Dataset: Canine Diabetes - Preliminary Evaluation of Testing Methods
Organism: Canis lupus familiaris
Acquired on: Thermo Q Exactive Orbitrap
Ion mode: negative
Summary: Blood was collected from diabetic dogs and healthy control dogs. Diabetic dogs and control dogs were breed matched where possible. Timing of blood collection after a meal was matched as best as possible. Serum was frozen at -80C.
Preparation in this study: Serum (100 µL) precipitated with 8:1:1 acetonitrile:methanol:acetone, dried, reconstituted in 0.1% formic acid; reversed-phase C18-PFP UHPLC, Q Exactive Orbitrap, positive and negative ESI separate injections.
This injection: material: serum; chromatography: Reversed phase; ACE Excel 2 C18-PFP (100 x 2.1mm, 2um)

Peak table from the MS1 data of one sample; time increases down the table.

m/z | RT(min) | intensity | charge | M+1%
242.9433 | 7.56 | 4.6e5 | - | -
174.0560 | 7.56 | 5.7e5 | - | -
157.0506 | 7.56 | 3.7e5 | 1 | 6
172.0980 | 7.56 | 1.0e5 | - | -
172.0405 | 7.56 | 9.7e4 | - | -
310.9310 | 7.56 | 9.1e4 | - | -
245.9898 | 7.56 | 8.2e4 | - | -
169.0507 | 7.56 | 7.7e4 | - | -
164.9272 | 7.57 | 5.3e5 | - | -
144.0455 | 7.57 | 1.6e5 | - | -
164.9569 | 7.58 | 1.1e5 | - | -
290.0645 | 7.58 | 9.7e4 | 1 | 14
180.8996 | 7.58 | 8.2e4 | - | -
199.0588 | 7.59 | 1.6e5 | - | -
292.0414 | 7.60 | 8.1e4 | - | -
224.0540 | 7.60 | 7.2e4 | - | -
109.0406 | 7.60 | 2.2e5 | - | -
188.0929 | 7.61 | 2.7e5 | 1 | 10
245.1028 | 7.61 | 1.2e5 | - | -
119.9471 | 7.61 | 9.0e4 | - | -
227.1037 | 7.61 | 6.0e5 | 1 | 12
152.0466 | 7.61 | 2.2e5 | - | -
336.0593 | 7.61 | 1.3e5 | 1 | 26
140.0466 | 7.61 | 1.2e5 | - | -
311.0746 | 7.61 | 1.1e5 | - | -
259.9689 | 7.62 | 2.5e5 | - | -
145.0508 | 7.62 | 2.3e5 | - | -
262.0453 | 7.62 | 8.8e4 | - | -
175.0613 | 7.62 | 2.8e5 | - | -
494.1438 | 7.62 | 2.0e5 | 1 | 31
225.0618 | 7.62 | 1.9e5 | - | -
205.0957 | 7.62 | 1.1e5 | - | -
652.2284 | 7.62 | 1.1e5 | 1 | 54
220.9395 | 7.62 | 3.9e5 | 1 | 8
278.1063 | 7.62 | 3.4e5 | 1 | 11
116.0353 | 7.62 | 1.5e5 | - | -
219.0776 | 7.62 | 1.3e5 | - | -
413.2104 | 7.62 | 1.3e5 | 1 | 37
252.1066 | 7.62 | 1.3e5 | 1 | 15
242.0781 | 7.62 | 9.4e4 | - | -
500.1600 | 7.62 | 9.2e4 | 1 | 35
177.0408 | 7.62 | 8.7e4 | - | -
264.0607 | 7.62 | 8.1e4 | - | -
159.0930 | 7.62 | 8.1e4 | - | -
293.1142 | 7.62 | 8.0e4 | - | -
210.9720 | 7.62 | 7.7e4 | - | -
875.2836 | 7.62 | 7.3e4 | - | -
215.0021 | 7.62 | 6.7e4 | - | -
116.0503 | 7.63 | 3.7e5 | - | -
649.2095 | 7.63 | 3.0e5 | 1 | 42
132.9951 | 7.63 | 1.9e5 | - | -
358.1873 | 7.63 | 1.1e5 | - | -
164.0465 | 7.63 | 9.4e4 | - | -
74.0239 | 7.63 | 9.1e4 | - | -
94.9804 | 7.63 | 7.4e4 | - | -
142.0661 | 7.63 | 7.1e4 | - | -
133.0143 | 7.63 | 4.3e5 | - | -
201.0671 | 7.63 | 1.8e5 | - | -
187.0612 | 7.63 | 1.4e5 | - | -
665.1823 | 7.63 | 1.3e5 | 1 | 45
180.9999 | 7.63 | 1.0e5 | - | -
117.0193 | 7.63 | 1.0e5 | - | -
217.0617 | 7.63 | 8.8e4 | 1 | 20
260.1033 | 7.63 | 8.2e4 | - | -
302.0339 | 7.63 | 7.9e4 | - | -
231.0875 | 7.63 | 6.9e4 | - | -
165.0192 | 7.63 | 4.0e5 | - | -
497.1414 | 7.63 | 3.1e5 | 1 | 29
263.0382 | 7.63 | 2.2e5 | - | -
655.2255 | 7.63 | 1.7e5 | 1 | 40
301.0595 | 7.63 | 1.1e5 | - | -
251.0184 | 7.63 | 1.0e5 | - | -
155.0463 | 7.63 | 1.0e5 | - | -
507.0976 | 7.63 | 1.0e5 | 1 | 35
118.9987 | 7.63 | 9.9e4 | - | -
172.9916 | 7.63 | 8.4e4 | - | -
717.1975 | 7.63 | 7.1e4 | 1 | 43
342.1672 | 7.63 | 7.1e4 | - | -
323.0414 | 7.63 | 7.0e4 | - | -
487.1129 | 7.63 | 6.9e4 | - | -
216.9811 | 7.64 | 6.1e5 | 1 | 7
72.9925 | 7.64 | 2.3e5 | - | -
212.0720 | 7.64 | 1.3e5 | 1 | 22
82.9715 | 7.64 | 1.2e5 | - | -
134.0361 | 7.64 | 9.8e4 | - | -
377.0299 | 7.64 | 9.0e4 | - | -
110.0359 | 7.64 | 9.0e4 | - | -
347.1100 | 7.64 | 8.2e4 | - | -
148.0517 | 7.64 | 8.2e4 | - | -
126.0310 | 7.64 | 8.1e4 | - | -
166.0621 | 7.64 | 6.9e4 | - | -
127.0150 | 7.64 | 1.4e5 | - | -
259.1186 | 7.64 | 8.1e4 | - | -
173.0931 | 7.64 | 5.5e5 | 1 | 10
339.0572 | 7.64 | 3.3e5 | 1 | 20
175.0249 | 7.64 | 2.1e5 | - | -
136.0402 | 7.64 | 1.8e5 | - | -
113.0243 | 7.64 | 1.7e5 | - | -
349.0124 | 7.64 | 1.2e5 | 1 | 23
323.0118 | 7.64 | 1.2e5 | 1 | 26
130.0874 | 7.65 | 4.0e5 | 1 | 6
136.0516 | 7.65 | 1.4e5 | - | -
380.0600 | 7.65 | 1.4e5 | 1 | 20
209.0693 | 7.65 | 9.0e4 | - | -
329.0288 | 7.65 | 8.6e4 | - | -
106.0409 | 7.65 | 3.7e5 | - | -
97.0041 | 7.65 | 1.7e5 | - | -
401.0276 | 7.65 | 1.1e5 | 1 | 14
372.0933 | 7.66 | 1.2e5 | 1 | 18
173.0820 | 7.66 | 1.8e5 | 1 | 10
304.0437 | 7.67 | 6.7e4 | - | -
216.0298 | 7.68 | 1.5e5 | - | -
385.9806 | 7.68 | 1.1e5 | - | -
190.0508 | 7.69 | 6.4e5 | 1 | 11
317.9930 | 7.69 | 3.3e5 | 1 | 15
226.0276 | 7.69 | 2.7e5 | 1 | 12
324.0100 | 7.69 | 1.8e5 | - | -
399.0596 | 7.69 | 1.5e5 | 1 | 23
377.0775 | 7.69 | 1.4e5 | 1 | 24
198.9362 | 7.69 | 9.7e4 | - | -
300.0124 | 7.69 | 9.6e4 | - | -
287.9599 | 7.69 | 8.3e4 | - | -
245.9937 | 7.69 | 3.0e5 | 1 | 12
245.1028 | 7.69 | 8.9e4 | - | -
230.9558 | 7.69 | 7.9e4 | - | -
164.8361 | 7.69 | 1.7e5 | - | -
160.8421 | 7.70 | 5.8e5 | 1 | 4
127.0401 | 7.71 | 1.1e5 | - | -
138.0560 | 7.71 | 1.2e5 | - | -
182.0459 | 7.71 | 7.8e4 | - | -
184.0616 | 7.71 | 7.6e4 | - | -
92.0250 | 7.74 | 1.6e5 | - | -
172.9410 | 7.74 | 7.3e4 | - | -
249.0879 | 7.74 | 6.1e5 | 1 | 13
146.9611 | 7.74 | 2.3e5 | - | -
172.0980 | 7.75 | 2.6e5 | 1 | 7
259.1084 | 7.75 | 1.6e5 | 1 | 18
222.0804 | 7.75 | 1.9e5 | 1 | 13
231.9920 | 7.75 | 8.4e4 | - | -
217.0175 | 7.75 | 7.0e4 | - | -
293.1142 | 7.76 | 5.1e5 | 1 | 17
348.1298 | 7.76 | 1.4e5 | 1 | 19
315.0962 | 7.76 | 8.0e4 | - | -
212.0022 | 7.76 | 3.2e5 | 1 | 8
155.0714 | 7.77 | 1.9e5 | 1 | 8
200.9862 | 7.80 | 3.4e5 | 1 | 7
199.0588 | 7.81 | 2.0e5 | - | -
270.9893 | 7.81 | 8.2e4 | - | -
167.0383 | 7.82 | 5.6e5 | - | -
173.0931 | 7.82 | 4.5e5 | 1 | 9
130.0874 | 7.82 | 3.7e5 | - | -
231.0332 | 7.82 | 1.2e5 | 1 | 10
211.0610 | 7.83 | 8.7e4 | - | -
305.0336 | 7.84 | 1.8e5 | 1 | 12
159.0663 | 7.85 | 4.7e5 | 1 | 7
226.0700 | 7.88 | 9.4e4 | - | -
92.0250 | 7.88 | 1.6e5 | - | -
183.0662 | 7.88 | 1.3e5 | - | -
92.9276 | 7.90 | 8.2e4 | - | -
229.9585 | 7.91 | 2.9e5 | - | -
137.0244 | 7.92 | 2.5e5 | - | -
297.0614 | 7.92 | 8.4e4 | 1 | 13
167.0385 | 7.93 | 8.6e4 | - | -
243.1712 | 7.93 | 7.5e4 | - | -
268.0648 | 7.93 | 6.7e4 | - | -
178.0509 | 7.94 | 2.6e5 | - | -
127.0765 | 7.94 | 8.0e4 | - | -
171.0664 | 7.94 | 7.5e4 | - | -
263.1035 | 7.95 | 6.4e5 | 1 | 14
190.0907 | 7.96 | 7.4e4 | 1 | 12
303.0809 | 7.97 | 1.8e5 | 1 | 25
222.0263 | 7.98 | 2.5e5 | 1 | 6
162.0231 | 7.98 | 1.0e5 | 1 | 15
261.0878 | 7.98 | 1.3e5 | 1 | 15
178.0180 | 7.99 | 8.5e4 | - | -
261.0290 | 7.99 | 2.1e5 | 1 | 11
189.0300 | 7.99 | 1.8e5 | 1 | 8
319.0757 | 7.99 | 1.1e5 | 1 | 17
377.1462 | 7.99 | 7.8e4 | 1 | 23
421.1364 | 7.99 | 7.6e4 | 1 | 22
267.0461 | 7.99 | 7.5e4 | - | -
92.0250 | 8.00 | 1.5e5 | - | -
96.0088 | 8.00 | 7.1e4 | - | -
302.0704 | 8.00 | 7.4e4 | - | -
224.0022 | 8.01 | 8.7e4 | - | -
297.0614 | 8.02 | 8.3e4 | 1 | 19
273.0912 | 8.03 | 1.1e5 | 1 | 17
164.0718 | 8.03 | 1.1e5 | 1 | 10
226.0873 | 8.04 | 6.3e5 | 1 | 17
275.0231 | 8.04 | 2.6e5 | 1 | 11
230.0563 | 8.04 | 2.0e5 | 1 | 8
208.0744 | 8.04 | 1.1e5 | 1 | 11
130.0874 | 8.05 | 3.0e5 | 1 | 7
302.0556 | 8.05 | 2.3e5 | 1 | 11
308.0741 | 8.05 | 1.5e5 | 1 | 13
241.1193 | 8.06 | 1.2e5 | 1 | 10
93.0074 | 8.07 | 1.1e5 | - | -
160.0405 | 8.07 | 6.9e4 | - | -
203.0826 | 8.09 | 3.7e5 | 1 | 15
273.1242 | 8.09 | 2.0e5 | 1 | 15
226.0697 | 8.10 | 3.2e5 | 1 | 9
92.0250 | 8.10 | 1.5e5 | - | -
286.0888 | 8.10 | 1.3e5 | 1 | 18
234.1167 | 8.10 | 1.1e5 | 1 | 14
216.0409 | 8.10 | 1.1e5 | - | -
361.0128 | 8.10 | 9.8e4 | - | -
413.0276 | 8.10 | 8.0e4 | 1 | 20
345.0402 | 8.11 | 2.4e5 | 1 | 15
431.1723 | 8.11 | 2.0e5 | 1 | 29
251.0591 | 8.11 | 2.0e5 | 1 | 14
351.0571 | 8.11 | 1.9e5 | 1 | 16
261.0878 | 8.11 | 1.4e5 | 1 | 20
171.0664 | 8.11 | 1.3e5 | 1 | 8
203.0020 | 8.11 | 1.1e5 | - | -
203.0925 | 8.11 | 7.1e4 | - | -
127.0765 | 8.11 | 1.2e5 | - | -
143.0714 | 8.12 | 7.9e4 | - | -
129.9758 | 8.13 | 1.1e5 | - | -
197.9632 | 8.13 | 8.0e4 | - | -
440.2513 | 8.13 | 1.1e5 | 1 | 27
232.9144 | 8.13 | 9.8e4 | - | -
119.9470 | 8.13 | 9.6e4 | - | -
245.0123 | 8.14 | 2.0e5 | 1 | 10
215.0921 | 8.14 | 1.2e5 | 1 | 12
98.0245 | 8.15 | 1.2e5 | - | -
242.9966 | 8.15 | 1.1e5 | 1 | 12
747.3669 | 8.16 | 7.3e4 | 1 | 43
281.0601 | 8.16 | 8.7e4 | 1 | 13
306.1015 | 8.17 | 4.0e5 | 1 | 13
215.0019 | 8.17 | 3.5e5 | 1 | 9
92.0250 | 8.17 | 1.5e5 | 1 | 6
163.0435 | 8.18 | 4.6e5 | - | -
543.2807 | 8.18 | 6.7e4 | 1 | 31
745.8424 | 8.18 | 5.3e5 | 2 | 76
297.0615 | 8.19 | 1.6e5 | 1 | 15
756.8333 | 8.19 | 9.2e4 | 2 | 93
287.1033 | 8.19 | 9.6e4 | 1 | 22
170.9444 | 8.19 | 8.2e4 | - | -
185.0278 | 8.20 | 3.2e5 | 1 | 8
258.9155 | 8.20 | 6.7e4 | - | -
215.0921 | 8.21 | 9.7e4 | 1 | 9
234.1169 | 8.21 | 1.4e5 | - | -
154.9742 | 8.22 | 7.6e4 | - | -
457.2079 | 8.22 | 1.6e5 | 1 | 23
257.0752 | 8.23 | 1.7e5 | - | -
270.0746 | 8.23 | 1.6e5 | - | -
435.1722 | 8.23 | 1.5e5 | 1 | 24
284.0749 | 8.23 | 1.3e5 | - | -
128.1084 | 8.23 | 1.2e5 | - | -
298.0439 | 8.23 | 7.8e4 | - | -
218.1030 | 8.23 | 7.3e4 | - | -
115.0269 | 8.23 | 7.1e4 | - | -
308.0727 | 8.23 | 4.6e5 | 1 | 16
297.9704 | 8.23 | 3.0e5 | 1 | 13
429.1554 | 8.23 | 2.6e5 | 1 | 17
370.0431 | 8.23 | 2.2e5 | 1 | 14
318.0282 | 8.23 | 1.4e5 | 1 | 9
292.0272 | 8.23 | 1.4e5 | - | -
72.0081 | 8.23 | 9.1e4 | - | -
79.9565 | 8.23 | 9.1e4 | - | -
497.1429 | 8.23 | 7.0e4 | - | -
292.0570 | 8.23 | 7.0e4 | - | -
260.0929 | 8.23 | 6.9e4 | - | -
232.1169 | 8.24 | 2.2e5 | 1 | 17
407.0894 | 8.24 | 2.9e5 | 1 | 22
273.0076 | 8.24 | 1.2e5 | - | -
145.0869 | 8.24 | 1.1e5 | - | -
229.1082 | 8.24 | 7.0e4 | - | -
79.9565 | 8.25 | 1.4e5 | - | -
231.0329 | 8.25 | 1.3e5 | - | -
446.9940 | 8.25 | 8.1e4 | 1 | 27
158.8466 | 8.25 | 7.0e4 | - | -
269.9610 | 8.25 | 1.6e5 | 1 | 10
347.9769 | 8.25 | 1.2e5 | 1 | 13
210.9942 | 8.25 | 8.1e4 | - | -
365.1714 | 8.25 | 6.7e4 | - | -
279.9895 | 8.26 | 6.0e5 | 1 | 10
188.0930 | 8.26 | 2.8e5 | - | -
306.1016 | 8.26 | 1.9e5 | 1 | 13
74.0238 | 8.26 | 1.3e5 | - | -
170.8333 | 8.26 | 7.4e4 | - | -
256.0805 | 8.26 | 7.2e4 | - | -
296.9798 | 8.26 | 7.1e4 | - | -
341.9600 | 8.26 | 1.4e5 | 1 | 12
164.8362 | 8.27 | 2.8e5 | - | -
157.0872 | 8.27 | 8.0e4 | - | -
92.0066 | 8.27 | 2.5e5 | - | -
322.0243 | 8.27 | 2.0e5 | 1 | 15
74.0239 | 8.27 | 1.5e5 | - | -
228.0432 | 8.27 | 1.4e5 | 1 | 14
328.0412 | 8.27 | 9.5e4 | 1 | 16
202.1085 | 8.27 | 9.1e4 | - | -
250.0252 | 8.27 | 1.4e5 | 1 | 13
332.1251 | 8.31 | 1.1e5 | 1 | 20
171.0664 | 8.31 | 8.1e4 | - | -
318.1380 | 8.32 | 7.8e4 | 1 | 18
185.0279 | 8.32 | 7.2e4 | - | -
92.0250 | 8.32 | 1.4e5 | - | -
288.0989 | 8.33 | 2.2e5 | 1 | 15
247.1186 | 8.33 | 1.6e5 | 1 | 14
327.0655 | 8.33 | 4.6e5 | 1 | 15
202.1085 | 8.33 | 1.3e5 | 1 | 11
98.0245 | 8.33 | 1.1e5 | - | -
245.0123 | 8.35 | 1.3e5 | 1 | 11
213.9638 | 8.36 | 1.3e5 | 1 | 7
184.0978 | 8.37 | 1.0e5 | 1 | 10
308.1172 | 8.38 | 3.2e5 | 1 | 13
543.2808 | 8.38 | 9.5e4 | 1 | 29
236.0927 | 8.41 | 1.8e5 | 1 | 17
203.0827 | 8.41 | 1.6e5 | - | -
176.0717 | 8.41 | 9.6e4 | 1 | 11
202.1085 | 8.42 | 2.2e5 | 1 | 8
217.1080 | 8.42 | 1.9e5 | 1 | 9
129.9758 | 8.42 | 1.1e5 | - | -
207.0774 | 8.43 | 1.7e5 | 1 | 10
164.0718 | 8.43 | 1.1e5 | 1 | 10
98.0245 | 8.43 | 1.1e5 | - | -
302.1145 | 8.44 | 2.8e5 | 1 | 18
75.0266 | 8.44 | 2.4e5 | - | -
334.0277 | 8.45 | 2.3e5 | 1 | 11
262.0284 | 8.45 | 1.8e5 | 1 | 8
243.9742 | 8.45 | 1.2e5 | 1 | 10
240.0467 | 8.45 | 6.8e4 | - | -
75.0267 | 8.45 | 2.8e5 | - | -
84.0449 | 8.45 | 1.5e5 | - | -
340.0446 | 8.45 | 1.4e5 | 1 | 10
195.0662 | 8.45 | 1.1e5 | 1 | 11
220.0648 | 8.45 | 8.4e4 | 1 | 23
402.0151 | 8.45 | 7.8e4 | - | -
180.9731 | 8.46 | 4.8e5 | - | -
186.1135 | 8.49 | 1.2e5 | 1 | 13
197.9632 | 8.49 | 8.9e4 | - | -
233.0431 | 8.49 | 3.0e5 | 1 | 12
172.0980 | 8.49 | 2.0e5 | 1 | 9
203.0829 | 8.49 | 1.1e5 | - | -
295.0131 | 8.49 | 7.7e4 | - | -
223.0143 | 8.49 | 7.1e4 | - | -
268.0650 | 8.49 | 1.6e5 | 1 | 13
292.0376 | 8.50 | 1.3e5 | - | -
322.0517 | 8.51 | 4.2e5 | 1 | 10
384.0225 | 8.51 | 2.0e5 | 1 | 19
158.8467 | 8.51 | 1.3e5 | - | -
115.0035 | 8.51 | 5.9e5 | 1 | 5
316.0348 | 8.51 | 5.6e5 | 1 | 11
487.1546 | 8.51 | 5.0e5 | 1 | 19
114.0194 | 8.51 | 4.2e5 | 1 | 5
71.0130 | 8.51 | 1.2e5 | - | -
509.1358 | 8.51 | 7.4e4 | 1 | 28
164.8360 | 8.51 | 6.1e5 | - | -
290.0411 | 8.51 | 3.9e5 | 1 | 11
257.9341 | 8.51 | 1.6e5 | 1 | 6
362.0405 | 8.51 | 1.3e5 | 1 | 16
312.0235 | 8.51 | 9.2e4 | - | -
166.8330 | 8.51 | 7.3e4 | - | -
344.0590 | 8.51 | 6.7e4 | - | -
172.8679 | 8.52 | 1.5e5 | - | -
170.8333 | 8.52 | 1.2e5 | - | -
172.8305 | 8.52 | 9.1e4 | - | -
168.8362 | 8.52 | 9.0e4 | - | -
157.0870 | 8.52 | 7.6e4 | - | -
170.8709 | 8.52 | 2.4e5 | - | -
184.0978 | 8.52 | 2.4e5 | 1 | 13
203.0019 | 8.52 | 2.0e5 | - | -
126.8811 | 8.52 | 1.2e5 | - | -
128.8781 | 8.52 | 7.8e4 | - | -
92.0250 | 8.53 | 1.5e5 | - | -
92.0066 | 8.53 | 2.5e5 | - | -
215.0328 | 8.53 | 1.5e5 | - | -
361.2231 | 8.53 | 1.5e5 | 1 | 21
93.0075 | 8.53 | 1.1e5 | - | -
197.0220 | 8.53 | 8.6e4 | - | -
283.0822 | 8.54 | 6.0e5 | 1 | 14
119.9470 | 8.54 | 1.2e5 | - | -
197.9631 | 8.54 | 8.7e4 | - | -
151.0400 | 8.55 | 4.8e5 | 1 | 8
92.0250 | 8.55 | 1.5e5 | - | -
107.0500 | 8.55 | 9.9e4 | - | -
195.0637 | 8.56 | 3.4e5 | 1 | 9
212.0023 | 8.56 | 1.7e5 | 1 | 10
257.0342 | 8.56 | 1.0e5 | 1 | 11
146.9661 | 8.56 | 6.8e4 | - | -
92.9276 | 8.58 | 7.4e4 | - | -
220.0977 | 8.58 | 9.2e4 | 1 | 13
129.9758 | 8.59 | 1.1e5 | - | -
98.0244 | 8.59 | 9.4e4 | - | -
249.0879 | 8.59 | 6.4e5 | 1 | 12
344.8933 | 8.59 | 1.2e5 | 1 | 9
336.0725 | 8.59 | 9.7e4 | 1 | 15
317.0753 | 8.59 | 7.2e4 | - | -
232.0283 | 8.60 | 9.2e4 | 1 | 10
375.1114 | 8.61 | 2.4e5 | 1 | 20
347.1345 | 8.63 | 2.9e5 | 1 | 18
79.9564 | 8.63 | 7.0e4 | - | -
164.9272 | 8.63 | 6.3e5 | - | -
277.0327 | 8.63 | 7.3e4 | - | -
304.9138 | 8.63 | 1.5e5 | - | -
164.9570 | 8.63 | 1.3e5 | - | -
361.2230 | 8.64 | 2.6e5 | 1 | 24
260.0537 | 8.66 | 7.0e4 | - | -
322.9816 | 8.66 | 3.7e5 | 1 | 10
